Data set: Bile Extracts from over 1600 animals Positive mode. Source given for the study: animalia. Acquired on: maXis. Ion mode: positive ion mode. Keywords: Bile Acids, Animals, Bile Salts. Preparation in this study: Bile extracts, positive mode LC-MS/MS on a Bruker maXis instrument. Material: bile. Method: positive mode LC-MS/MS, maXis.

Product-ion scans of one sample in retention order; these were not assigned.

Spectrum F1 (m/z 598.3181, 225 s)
551.291:18 417.715:11 413.261:14 317.184:10 285.140:11 284.133:11 256.151:16 233.126:11 200.151:13 199.143:100 172.159:12 171.151:83 159.090:13 136.077:78

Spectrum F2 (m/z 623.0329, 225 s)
623.033:99 558.017:35 541.010:12 540.007:100 478.986:7 477.989:38 475.992:25 455.990:24 415.971:16 413.976:17 393.970:23 353.951:7 351.962:10 331.955:11

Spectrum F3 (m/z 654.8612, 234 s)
551.275:8 447.299:7 313.221:9 312.230:40 312.180:6 277.154:7 263.130:8 256.143:7 235.143:10 214.161:18 213.159:100 186.155:9 185.166:69 136.079:11

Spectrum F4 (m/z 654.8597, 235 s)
572.232:10 464.283:34 462.269:13 313.232:12 312.229:28 312.203:12 235.144:14 213.159:100 211.127:9 201.161:10 186.165:12 185.165:87 136.074:29 120.076:9

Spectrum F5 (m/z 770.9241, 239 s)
516.283:5 515.284:17 514.283:56 498.275:11 497.276:31 496.272:100 480.263:7 479.265:17 478.261:58 461.255:8 460.249:27 353.248:11 336.239:5 335.234:20

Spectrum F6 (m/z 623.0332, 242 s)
623.032:100 558.019:35 541.013:13 540.006:95 477.989:35 475.993:23 457.982:6 455.988:19 415.972:12 413.977:15 393.971:21 351.959:9 331.955:12 289.945:5

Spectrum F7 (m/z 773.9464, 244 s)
517.301:3 516.297:11 499.290:9 498.286:28 482.278:4 481.280:12 480.276:41 464.267:9 463.270:30 462.266:100 338.255:4 337.252:15

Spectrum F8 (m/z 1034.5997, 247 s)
1032.597:5 1031.595:9 517.300:4 516.297:13 499.290:11 498.287:34 482.277:5 481.280:16 480.276:50 464.267:10 463.269:33 462.266:100 338.254:3 337.251:12

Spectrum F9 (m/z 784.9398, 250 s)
540.279:10 539.282:32 538.281:100 520.269:22 516.297:9 502.260:13 498.287:22 481.278:11 480.276:34 464.271:9 463.269:28 462.267:94 413.264:8 337.251:17

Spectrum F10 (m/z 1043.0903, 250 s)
1033.605:12 1032.600:31 1031.595:56 540.281:12 539.283:31 538.280:100 517.303:16 516.298:47 499.292:24 498.287:71 481.281:21 480.276:66 463.270:18 462.266:70

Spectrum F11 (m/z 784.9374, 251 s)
540.279:10 539.282:30 538.280:100 520.271:23 516.299:8 502.255:9 498.287:24 481.280:11 480.278:36 464.268:9 463.268:24 462.266:88 413.267:10 337.250:12

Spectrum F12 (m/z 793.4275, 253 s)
560.259:5 554.245:5 539.285:7 538.284:30 520.271:7 516.303:5 500.213:11 498.288:15 481.277:7 480.278:31 464.269:9 463.270:32 462.265:100 337.251:14

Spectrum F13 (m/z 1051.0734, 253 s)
1033.606:11 1032.598:20 1031.595:31 539.283:22 538.280:100 520.271:9 517.294:16 516.296:46 499.290:21 498.288:65 481.278:21 480.276:64 463.269:24 462.265:74

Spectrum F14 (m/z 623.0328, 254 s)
623.031:88 558.017:33 541.011:11 540.007:100 477.989:37 475.994:22 457.980:5 455.987:21 415.971:12 413.976:14 393.969:22 351.960:8 331.954:12 289.943:7

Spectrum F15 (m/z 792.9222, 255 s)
554.250:6 539.285:8 538.282:32 520.265:8 516.299:6 500.213:12 498.284:12 481.283:10 480.278:34 464.261:6 463.268:28 462.267:100 337.254:16 319.239:6

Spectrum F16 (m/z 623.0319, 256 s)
623.031:94 558.016:38 541.008:13 540.006:100 477.988:41 475.992:24 457.982:7 455.987:21 415.973:16 413.976:16 393.972:22 351.960:9 331.954:13 289.944:6

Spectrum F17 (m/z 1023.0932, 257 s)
1015.567:7 1014.607:13 1013.589:21 517.304:18 516.299:61 500.282:8 499.292:28 498.286:96 482.285:9 481.281:28 480.278:100 464.268:11 463.267:26 462.267:87

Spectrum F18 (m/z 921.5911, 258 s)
516.299:8 498.287:18 481.287:8 480.275:40 464.273:9 463.270:28 462.263:100 407.294:9 406.294:34 389.280:5 388.282:9 353.246:7 338.260:5 337.251:22

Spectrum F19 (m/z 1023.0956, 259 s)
1014.583:14 1013.596:19 538.281:11 517.306:13 516.299:57 500.286:13 499.293:32 498.290:100 498.200:9 481.277:24 480.277:74 464.265:8 463.268:29 462.269:95

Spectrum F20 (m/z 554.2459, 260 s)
554.246:100 537.227:4 536.243:11 520.271:1 519.243:1 518.227:4 500.207:2 484.241:2 413.270:2 395.249:2 337.257:1 184.075:16 148.007:2 104.103:2

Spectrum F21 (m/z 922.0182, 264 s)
922.016:100 554.245:13 554.209:6 538.274:9 520.251:4 498.292:10 481.283:4 480.279:15 463.255:10 462.272:28 409.214:5 404.242:6 337.253:7 147.082:5

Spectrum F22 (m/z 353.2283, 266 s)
353.226:100 317.171:5 303.123:7 247.082:7 227.145:5 197.134:9 185.126:7 171.113:5 157.098:5 151.119:5 145.098:8 145.071:5 129.066:6 107.082:6

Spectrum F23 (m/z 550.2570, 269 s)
514.242:27 460.252:49 389.222:38 371.209:47 353.206:26 337.254:27 335.235:84 317.225:40 227.144:33 211.150:28 208.059:35 199.152:26 184.073:100 126.020:50

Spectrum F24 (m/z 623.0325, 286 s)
623.034:100 558.019:31 541.007:9 540.006:92 478.993:6 477.989:38 475.989:23 455.990:22 415.970:14 413.977:14 393.970:25 351.954:7 331.951:11 289.945:6

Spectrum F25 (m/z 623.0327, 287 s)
623.031:86 558.017:32 541.012:10 540.007:100 477.990:36 475.997:24 457.980:7 455.986:18 415.970:15 413.978:18 393.970:21 351.957:9 333.950:5 331.954:11

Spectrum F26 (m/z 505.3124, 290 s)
505.320:70 486.270:9 466.298:14 466.273:17 444.320:19 443.310:33 413.299:13 412.273:16 339.263:11 215.177:19 161.128:11 148.004:100 147.113:9 126.015:17

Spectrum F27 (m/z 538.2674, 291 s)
521.247:5 520.256:12 518.310:5 503.260:5 502.259:13 485.247:8 484.248:19 464.277:5 413.272:11 395.255:10 337.244:9 185.080:6 184.074:100 148.004:36

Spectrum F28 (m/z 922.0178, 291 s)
922.017:100 560.246:14 544.267:8 538.258:8 502.275:8 486.321:11 464.286:12 464.265:11 462.285:7 462.258:6 385.309:7 319.236:7 203.185:6 140.070:6

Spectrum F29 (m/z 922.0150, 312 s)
922.013:100 635.373:7 511.285:8 490.325:12 489.309:31 456.252:6 455.292:11 450.198:10 414.301:9 413.300:11 300.286:8 281.237:7 263.029:6 184.080:15

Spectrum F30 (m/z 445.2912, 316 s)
445.294:100 443.194:14 443.147:3 370.277:3 239.018:5 229.137:5 201.152:4 184.074:6 178.991:4 173.121:3 160.987:4 157.110:4 147.117:5 105.067:4

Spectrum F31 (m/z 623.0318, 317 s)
623.034:100 558.022:35 541.010:13 540.007:92 477.990:40 475.994:20 457.980:8 455.988:20 415.964:10 413.977:16 393.969:25 351.960:7 331.954:12 289.940:8

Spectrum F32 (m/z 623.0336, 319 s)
623.032:100 558.017:31 541.004:12 540.007:91 477.992:42 475.994:23 455.987:15 415.976:12 413.979:15 393.970:21 351.955:11 331.954:14 289.942:5 287.947:5

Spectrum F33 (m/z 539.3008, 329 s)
502.258:9 484.234:12 484.198:8 460.342:15 459.342:74 441.335:24 413.267:6 395.247:10 185.066:14 184.075:100 148.002:19 124.997:7 105.109:6 104.108:16

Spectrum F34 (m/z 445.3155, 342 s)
445.313:12 443.310:100 443.231:8 443.180:5 184.075:22 153.098:3 153.043:3 137.046:10 124.996:4 111.119:6

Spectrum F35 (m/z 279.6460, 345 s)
258.046:11 244.029:8 240.101:17 228.978:26 216.980:35 198.964:7 190.960:13 184.073:100 167.026:11 149.010:11 131.002:10 125.000:17 112.992:10 104.106:32

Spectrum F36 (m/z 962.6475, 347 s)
544.332:13 543.325:32 542.319:100 484.249:11 483.244:38 184.073:8 104.107:25

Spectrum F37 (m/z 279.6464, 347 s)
273.007:10 258.041:10 246.986:11 242.057:10 240.101:23 228.974:16 216.983:12 190.960:17 184.073:100 181.020:7 167.021:9 149.013:17 124.993:11 104.105:23

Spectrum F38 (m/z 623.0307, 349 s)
623.031:98 558.018:37 541.003:10 540.005:100 477.989:39 475.995:27 457.986:9 455.987:19 415.971:17 413.976:18 393.972:26 351.955:8 331.953:17 289.945:10

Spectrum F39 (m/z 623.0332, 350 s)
623.033:100 558.016:36 541.015:15 540.006:93 477.991:35 475.990:22 455.982:26 415.972:15 413.976:15 393.971:27 351.963:13 331.958:15 204.977:8 184.071:8

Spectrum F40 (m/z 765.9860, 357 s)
544.336:7 544.319:5 522.351:8 520.329:6 519.326:20 518.320:100 518.237:10 497.329:9 496.338:24 485.252:5 460.247:13 459.245:46 184.073:57 104.107:44

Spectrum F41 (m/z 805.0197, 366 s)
603.531:8 546.349:7 545.337:30 544.335:100 522.352:12 486.271:9 486.211:6 485.262:37 485.193:8 413.265:16 339.293:5 279.227:5 184.073:43 104.107:44

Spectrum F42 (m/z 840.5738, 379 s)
548.363:3 547.353:26 547.276:3 546.353:100 544.345:5 489.298:5 488.285:21 487.277:83 485.261:6 342.306:5 341.305:32 184.074:23 146.982:50 104.103:4

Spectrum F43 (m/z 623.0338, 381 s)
623.033:96 558.018:34 541.007:11 540.007:100 477.991:48 475.990:21 455.988:21 415.968:16 413.979:15 393.971:23 331.955:9 329.958:8 289.939:11 184.075:43

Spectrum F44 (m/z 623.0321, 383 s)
623.031:96 558.016:36 541.010:15 540.005:100 477.989:38 475.994:27 455.986:20 415.969:10 413.978:19 393.964:21 351.957:9 331.958:9 289.943:10 184.074:44

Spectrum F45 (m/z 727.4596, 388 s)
727.459:100 546.350:1 487.281:1 374.291:1 185.076:1 184.074:5

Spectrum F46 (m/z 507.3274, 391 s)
507.328:100 421.223:2 386.232:2 381.190:1 367.321:3 336.330:1 243.124:1 185.079:1 184.072:12 171.062:2 155.068:1 127.039:1 124.998:1 104.108:3

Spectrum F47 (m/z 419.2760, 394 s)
419.275:100 402.342:2 397.722:1 342.319:2 333.159:3 293.140:3 256.008:1 185.075:1 184.074:12 171.056:1 163.112:1 155.071:2 137.042:3 125.001:2

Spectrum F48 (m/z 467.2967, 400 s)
465.326:8 392.289:7 368.350:12 368.329:8 312.326:12 294.321:23 294.296:13 199.021:100 198.055:7 184.073:36 181.015:11 163.008:10 125.000:8 107.086:9

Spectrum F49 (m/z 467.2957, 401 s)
464.304:9 464.275:9 368.363:9 328.332:9 312.290:7 311.280:8 294.313:41 240.103:7 211.088:7 199.020:100 184.074:65 181.009:7 162.993:9 123.118:9

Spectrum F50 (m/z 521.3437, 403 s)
521.343:27 185.077:3 184.074:100 125.001:5 104.107:14

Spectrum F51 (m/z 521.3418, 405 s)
521.348:17 341.303:3 184.073:100 104.107:13

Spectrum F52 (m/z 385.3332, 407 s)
378.236:5 368.351:5 325.290:5 323.316:5 265.283:7 264.275:19 264.258:21 227.179:5 199.153:6 186.081:11 185.079:9 184.073:100 161.075:6 121.068:5

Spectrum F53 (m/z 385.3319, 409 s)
340.349:7 330.225:5 327.077:6 325.297:9 317.205:21 265.278:8 264.265:32 234.982:7 202.162:6 184.071:100 147.117:6 144.084:6 120.064:9 102.010:5

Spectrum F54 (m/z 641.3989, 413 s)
641.403:11 639.398:7 639.352:6 508.383:3 467.376:6 466.368:27 466.311:3 465.368:100 465.288:6 447.348:5 341.308:3 217.031:32 199.024:15 184.074:30

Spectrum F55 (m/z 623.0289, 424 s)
623.030:100 558.015:34 541.010:10 540.004:93 539.916:9 477.987:51 475.991:24 455.983:21 415.961:14 393.968:16 351.960:10 331.951:9 291.941:8 184.073:18

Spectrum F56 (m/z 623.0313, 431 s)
623.031:80 558.020:32 541.006:14 540.005:100 477.987:35 475.990:24 457.978:8 455.986:18 415.970:16 413.975:13 393.970:24 331.952:8 184.073:28 125.993:6

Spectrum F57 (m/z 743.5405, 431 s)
602.517:5 561.401:4 559.410:6 415.243:5 414.273:16 414.209:4 413.264:46 413.193:5 349.215:12 343.184:3 302.130:4 301.135:10 184.073:100 146.982:3

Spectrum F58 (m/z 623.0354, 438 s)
623.032:100 558.019:32 541.008:15 540.007:90 477.990:42 475.988:25 457.976:10 455.986:25 415.974:14 413.971:14 393.971:24 331.955:14 289.944:9 184.070:11

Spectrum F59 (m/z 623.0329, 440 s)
623.034:100 558.021:28 541.010:14 540.005:99 478.998:10 477.985:39 475.994:24 455.983:18 415.978:15 413.977:16 395.956:8 393.970:28 331.946:11 184.076:16

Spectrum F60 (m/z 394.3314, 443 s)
340.356:3 265.270:12 264.266:60 185.079:4 184.072:100 149.019:4

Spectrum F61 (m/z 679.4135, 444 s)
679.418:44 677.410:4 619.416:5 501.335:4 487.246:4 485.265:5 465.229:4 351.227:4 242.204:7 240.086:4 200.952:4 185.075:13 184.072:100 146.983:4

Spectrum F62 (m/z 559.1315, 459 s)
559.132:100 557.351:3 414.304:2 357.075:5 303.201:2 302.062:3 299.065:2 287.981:2 287.009:2 266.048:2 226.042:2 208.045:3 184.075:9 121.103:2

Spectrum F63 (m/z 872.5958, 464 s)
872.593:22 815.491:8 815.461:8 814.535:18 813.532:50 691.546:8 691.465:7 690.534:23 689.531:73 655.484:9 185.075:12 184.072:100 184.030:7 146.983:8

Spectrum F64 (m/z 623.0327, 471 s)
623.032:100 558.019:31 541.012:12 540.003:78 477.990:40 475.991:24 455.977:18 415.966:10 413.980:11 393.970:19 351.962:12 331.950:20 291.934:7 289.945:9

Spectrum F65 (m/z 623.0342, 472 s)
623.033:99 558.021:34 541.004:18 540.006:100 477.986:50 475.999:29 457.974:10 455.987:19 415.967:16 413.971:17 393.967:15 373.965:10 351.959:10 331.951:16

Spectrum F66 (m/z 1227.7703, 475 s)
810.641:14 809.645:24 538.524:16 522.515:15 521.515:41 520.505:100 520.425:10 366.134:15 264.266:24 205.084:15 204.087:93 186.075:22 184.074:38 138.059:12

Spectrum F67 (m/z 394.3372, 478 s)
340.356:3 329.240:3 265.269:9 264.267:53 264.215:3 185.079:11 184.073:100 150.028:3 149.021:3

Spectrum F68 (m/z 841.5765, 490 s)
841.579:7 838.552:3 783.509:7 782.579:3 782.501:14 781.505:27 659.507:6 658.510:20 657.508:39 655.582:3 362.935:3 185.074:6 184.073:100 146.981:7

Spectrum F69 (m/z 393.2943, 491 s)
393.297:10 265.269:5 264.267:18 184.073:48 150.026:10 149.023:100 124.999:4

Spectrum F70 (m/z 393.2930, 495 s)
393.297:8 265.269:9 264.266:56 184.072:100 150.027:11 149.022:61 124.998:5

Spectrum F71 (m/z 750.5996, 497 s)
415.271:5 414.268:26 413.264:100 301.140:13 189.019:3 184.073:8

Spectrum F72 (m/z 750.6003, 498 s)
415.271:5 414.268:29 413.264:100 413.170:4 301.142:8 189.018:4 185.072:4 184.074:20

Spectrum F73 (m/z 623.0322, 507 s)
623.036:99 558.020:33 540.984:12 540.005:100 478.977:9 477.990:44 475.992:28 455.986:16 415.963:12 413.966:18 393.966:30 331.952:12 291.941:9 184.074:9

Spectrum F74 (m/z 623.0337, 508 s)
623.034:92 621.426:10 558.015:36 541.013:24 540.006:100 477.991:35 475.990:21 455.985:27 415.964:19 413.979:18 393.974:30 373.968:9 331.952:16 267.947:9

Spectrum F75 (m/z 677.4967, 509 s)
677.496:100 675.548:2 675.505:3 674.498:2 471.315:2 336.946:1 336.917:2 270.970:2 226.953:2 200.952:10 184.066:3 171.067:2 162.057:2 135.002:2

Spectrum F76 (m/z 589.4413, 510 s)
589.440:100 587.571:2 587.471:4 586.573:2 574.613:4 517.358:2 463.311:3 363.200:2 335.210:3 268.300:3 249.906:2 188.074:2 184.075:2 127.040:5

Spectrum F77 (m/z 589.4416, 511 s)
589.443:100 587.542:2 587.451:6 587.378:2 586.550:2 384.298:2 309.293:2 252.882:2 250.181:2 218.065:2 199.083:2 171.063:1 134.016:2 127.037:2

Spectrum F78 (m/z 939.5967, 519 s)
939.601:100 937.577:15 937.527:7 810.663:4 809.596:3 751.573:5 750.591:4 750.544:3 662.417:4 626.597:4 305.968:9 226.955:3 201.966:3 184.073:7

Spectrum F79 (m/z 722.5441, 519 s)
722.543:100 666.497:8 603.524:4 543.492:7 542.487:11 341.315:4 244.980:5 200.954:4 185.078:6 184.071:44 184.037:4 146.981:5 135.001:5 120.959:4

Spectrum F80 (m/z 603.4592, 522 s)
603.461:100 601.488:16 601.439:11 601.173:9 600.545:6 600.488:7 586.513:9 556.511:7 341.269:6 322.273:6 217.162:6 188.063:5 158.959:6 107.092:6

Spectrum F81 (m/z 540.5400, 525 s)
540.546:100 538.529:9 538.462:3 499.276:3 336.925:3 311.298:3 284.293:4 270.981:3 259.170:3 256.267:3 256.250:2 200.950:23 184.074:3 135.001:4

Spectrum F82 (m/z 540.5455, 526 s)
540.548:100 538.531:4 538.402:1 311.292:3 284.287:3 264.276:2 256.264:4 256.223:1 229.051:1 226.958:2 200.954:16 184.076:2 158.967:1 134.993:3

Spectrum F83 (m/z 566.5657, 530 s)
566.564:100 564.519:6 563.383:4 311.286:7 285.302:4 284.293:11 283.274:7 282.268:6 264.270:7 227.954:4 226.951:25 226.915:6 158.960:17 149.016:4

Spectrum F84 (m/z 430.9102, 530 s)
429.368:26 247.173:11 226.947:60 219.128:13 205.121:28 191.104:20 177.096:17 166.096:22 165.091:100 165.061:16 164.122:11 163.113:20 158.962:82 149.095:19

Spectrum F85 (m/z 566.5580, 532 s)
566.563:100 564.539:5 563.461:3 563.416:3 429.327:5 313.327:3 312.316:5 311.298:8 284.287:6 282.262:3 264.266:12 226.948:18 184.897:4 158.965:16

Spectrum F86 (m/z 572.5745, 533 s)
572.573:100 570.555:7 570.452:6 570.387:5 562.894:4 312.265:4 311.260:4 270.976:4 264.272:3 254.872:3 200.947:10 184.889:4 162.056:3 135.007:4

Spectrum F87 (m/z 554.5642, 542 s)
554.562:100 552.542:7 486.360:8 483.375:8 300.282:19 283.284:9 282.276:21 265.271:22 264.265:50 252.263:7 226.953:22 216.919:23 158.965:9 109.100:8

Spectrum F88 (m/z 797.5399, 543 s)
797.532:11 737.465:9 667.503:9 613.484:10 613.451:7 603.535:9 542.484:8 320.861:8 226.947:15 196.005:8 195.003:100 184.072:85 158.959:7 146.978:9

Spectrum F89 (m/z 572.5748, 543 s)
572.572:100 347.254:5 277.222:5 252.875:8 244.983:11 200.955:22 200.908:5 184.889:5 158.960:8 135.004:11 132.981:6

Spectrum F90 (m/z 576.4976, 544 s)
576.492:100 574.590:4 574.550:4 574.470:9 573.552:10 573.506:7 573.398:5 558.465:5 459.377:4 433.274:4 226.954:7 218.923:4 216.922:6 200.952:4

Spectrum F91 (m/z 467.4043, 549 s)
467.407:100 284.962:5 184.894:5 162.050:5 135.003:11
